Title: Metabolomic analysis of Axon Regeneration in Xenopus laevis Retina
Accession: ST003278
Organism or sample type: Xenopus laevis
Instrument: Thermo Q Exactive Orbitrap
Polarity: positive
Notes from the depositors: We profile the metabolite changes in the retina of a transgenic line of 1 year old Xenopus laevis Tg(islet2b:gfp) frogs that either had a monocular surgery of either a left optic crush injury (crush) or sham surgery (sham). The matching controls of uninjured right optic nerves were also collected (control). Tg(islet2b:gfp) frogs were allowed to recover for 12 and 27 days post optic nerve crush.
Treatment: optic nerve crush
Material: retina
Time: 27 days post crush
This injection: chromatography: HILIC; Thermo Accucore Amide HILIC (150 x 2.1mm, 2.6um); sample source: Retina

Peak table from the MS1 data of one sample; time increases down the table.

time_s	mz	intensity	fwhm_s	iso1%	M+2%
209	202.1796	8.0e5	7	-	-
211	86.0968	3.0e5	5	-	-
212	337.1455	5.1e5	5	23	-
212	146.9801	1.5e5	3	-	-
212	224.1753	1.4e5	5	-	-
213	83.0609	1.0e6	3	5	-
213	332.3304	9.6e5	3	24	3
213	97.0764	8.4e5	4	5	-
213	158.1537	6.2e5	5	-	-
213	168.1128	6.1e5	4	7	-
213	87.1003	5.3e5	4	-	-
213	285.3339	4.9e5	3	11	-
213	118.1227	4.8e5	4	-	-
213	263.0883	4.7e5	3	-	-
213	103.1314	4.4e5	4	-	-
213	196.1441	4.3e5	5	-	-
213	146.1173	4.2e5	3	-	-
213	298.3098	4.1e5	3	20	-
213	304.2992	3.6e5	3	19	-
213	79.9902	3.0e5	4	-	-
213	95.0608	2.9e5	4	-	-
213	182.1285	2.7e5	4	-	-
213	360.3616	2.7e5	3	22	-
213	141.1020	2.7e5	5	-	-
213	132.1018	2.7e5	3	-	-
213	85.0765	2.5e5	3	-	-
213	282.3149	2.5e5	3	19	-
213	100.1124	2.3e5	4	-	-
213	256.2993	2.2e5	3	-	-
213	277.1135	2.1e5	3	-	-
213	81.0453	1.8e5	3	-	-
213	300.3254	1.7e5	3	-	-
213	123.0791	1.6e5	4	-	-
217	279.0926	1.1e6	4	19	-
217	97.0763	1.1e6	4	6	-
217	196.1440	1.1e6	4	9	-
217	114.1107	1.0e6	4	-	-
217	337.1454	1.0e6	4	22	-
217	158.1536	1.0e6	4	7	-
217	263.0882	1.0e6	4	15	-
217	298.3096	8.2e5	4	23	-
217	146.1173	8.0e5	4	8	-
217	79.9902	8.0e5	4	-	-
217	118.1227	7.7e5	4	7	-
217	353.1444	7.5e5	4	26	-
217	760.5835	7.3e5	4	42	11
217	304.2990	7.1e5	4	24	-
217	144.9819	6.7e5	4	-	-
217	732.5521	6.1e5	4	38	-
217	599.3888	5.8e5	4	32	7
217	182.1285	5.6e5	4	8	-
217	141.1020	5.6e5	4	8	-
217	282.3148	5.5e5	4	23	-
217	125.1072	5.4e5	4	8	-
217	360.3614	5.1e5	4	27	-
217	132.1017	5.0e5	4	10	-
217	256.2991	4.9e5	4	19	-
217	95.0607	4.6e5	4	-	-
217	391.1922	4.4e5	4	33	-
217	300.3253	4.3e5	4	24	-
217	277.1134	4.3e5	4	15	-
217	85.0765	3.8e5	4	-	-
217	337.2397	3.7e5	4	9	-
217	81.0452	3.4e5	4	-	-
217	169.1332	3.4e5	4	7	-
217	324.1503	3.4e5	4	19	-
217	224.1752	3.4e5	4	12	-
217	146.9800	3.2e5	3	-	-
217	342.3357	3.2e5	4	15	-
217	806.5673	3.1e5	4	50	16
217	141.1383	3.1e5	4	-	-
217	100.1124	3.0e5	4	-	-
217	620.4352	2.9e5	4	34	9
217	352.1815	2.9e5	4	19	-
217	278.0664	2.8e5	5	32	-
217	414.3355	2.8e5	3	-	-
217	135.0915	2.7e5	4	-	-
217	194.1284	2.7e5	4	-	-
217	87.0921	2.7e5	4	-	-
217	123.0791	2.6e5	4	-	-
217	635.3653	2.6e5	4	35	33
217	153.1383	2.4e5	4	-	-
217	273.1665	2.4e5	4	-	-
217	576.4090	2.3e5	4	46	-
217	167.1540	2.2e5	4	-	-
217	532.3830	2.2e5	4	33	-
217	389.1766	2.1e5	4	22	-
217	371.0913	2.1e5	4	16	-
217	230.1646	2.1e5	4	-	-
217	217.1042	2.1e5	4	-	-
217	664.4612	2.0e5	4	45	12
217	834.5988	2.0e5	4	-	-
217	139.1227	2.0e5	4	-	-
217	129.1021	1.9e5	4	-	-
217	388.2529	1.9e5	4	-	-
217	344.2270	1.9e5	4	17	21
217	346.3095	1.8e5	4	-	-
217	708.4877	1.8e5	4	42	-
217	597.3384	1.8e5	4	26	-
217	300.2008	1.8e5	4	13	-
217	734.5690	1.8e5	4	-	-
217	296.2940	1.7e5	4	-	-
217	495.0892	1.6e5	4	33	-
217	279.0831	1.6e5	4	-	-
217	205.0790	1.6e5	4	-	-
217	130.1589	1.6e5	4	-	-
217	118.0863	1.6e5	3	-	-
217	488.3570	1.6e5	4	38	-
217	316.2110	1.6e5	5	16	-
217	368.4242	1.5e5	4	-	-
217	127.1229	1.5e5	4	-	-
217	116.1071	1.5e5	4	-	-
217	641.3644	1.5e5	4	45	-
217	137.0455	1.5e5	4	-	-
217	685.3906	1.5e5	5	29	-
217	387.0860	1.4e5	4	-	-
217	178.1434	1.4e5	4	-	-
217	480.2649	1.4e5	4	24	-
217	553.3121	1.4e5	4	26	-
217	758.5673	1.4e5	4	-	-
217	226.9509	1.4e5	4	-	-
217	818.6360	1.4e5	4	51	-
217	248.2214	1.4e5	4	-	-
217	99.0920	1.4e5	4	-	-
217	256.1748	1.3e5	4	-	-
217	331.2081	1.3e5	4	-	-
217	432.2792	1.3e5	4	30	-
217	312.2888	1.3e5	3	-	-
217	305.1562	1.3e5	4	-	-
217	380.2128	1.3e5	4	-	-
217	308.2424	1.3e5	4	-	-
220	102.1283	2.6e5	4	-	-
222	332.3302	1.0e6	4	25	-
222	111.0918	1.0e6	4	6	-
222	168.1128	7.7e5	4	9	-
222	196.1440	6.9e5	4	-	-
222	246.2058	5.8e5	4	14	-
222	102.0916	5.5e5	6	-	-
222	263.0882	5.5e5	4	19	-
222	144.9819	5.5e5	4	5	40
222	279.0926	5.3e5	4	21	-
222	298.3097	5.0e5	4	19	-
222	146.1173	5.0e5	4	-	-
222	337.1454	4.9e5	4	-	-
222	97.0763	4.2e5	4	-	-
222	353.1444	4.1e5	4	24	-
222	304.2991	4.1e5	4	23	-
222	88.1125	4.0e5	5	-	-
222	158.1536	3.8e5	4	-	-
222	118.1227	3.8e5	4	-	-
222	132.1017	3.6e5	4	-	-
222	141.1019	3.4e5	4	-	-
222	182.1285	3.3e5	4	-	-
222	282.3148	3.0e5	4	-	-
222	125.1072	2.9e5	4	-	-
222	360.3614	2.8e5	5	22	-
222	256.2992	2.6e5	4	-	-
222	277.1134	2.5e5	4	-	-
222	300.3253	2.3e5	4	-	-
222	169.1332	2.2e5	4	-	-
222	135.0915	2.1e5	5	-	-
222	224.1752	2.1e5	4	-	-
222	391.1923	2.1e5	4	-	-
222	226.9509	1.9e5	4	-	-
222	599.3889	1.9e5	5	-	-
222	414.3355	1.8e5	7	-	-
222	194.1284	1.7e5	4	-	-
222	337.2397	1.7e5	4	-	-
222	141.1383	1.7e5	4	-	-
222	167.1540	1.6e5	4	-	-
222	273.1665	1.6e5	4	-	-
222	342.3358	1.5e5	4	-	-
222	806.5676	1.5e5	4	-	-
222	527.2950	1.4e5	5	-	-
222	85.0765	1.4e5	5	-	-
222	129.1021	1.4e5	4	-	-
222	139.1227	1.3e5	4	-	-
227	74.0970	6.2e5	6	-	-
230	88.1125	1.2e6	4	-	-
230	111.0918	9.9e5	9	-	-
230	97.0763	5.4e5	4	5	-
230	87.1002	5.2e5	7	-	-
230	114.1107	5.1e5	9	-	-
230	95.0607	4.7e5	4	-	-
230	526.2915	3.4e5	9	31	-
230	81.0452	2.7e5	4	-	-
230	85.0765	2.2e5	9	-	-
230	123.0791	2.0e5	4	-	-
230	100.1124	1.7e5	4	-	-
230	158.1536	1.6e5	9	-	-
230	760.5834	1.6e5	9	-	-
233	496.3384	9.3e5	8	28	4
233	285.3337	8.8e5	4	8	-
233	168.1128	8.4e5	5	9	-
233	414.3355	7.8e5	4	26	-
233	79.9902	7.7e5	3	-	-
233	196.1440	7.5e5	4	12	-
233	494.3228	7.0e5	8	23	-
233	298.3096	6.8e5	4	17	-
233	263.0882	6.7e5	4	20	5
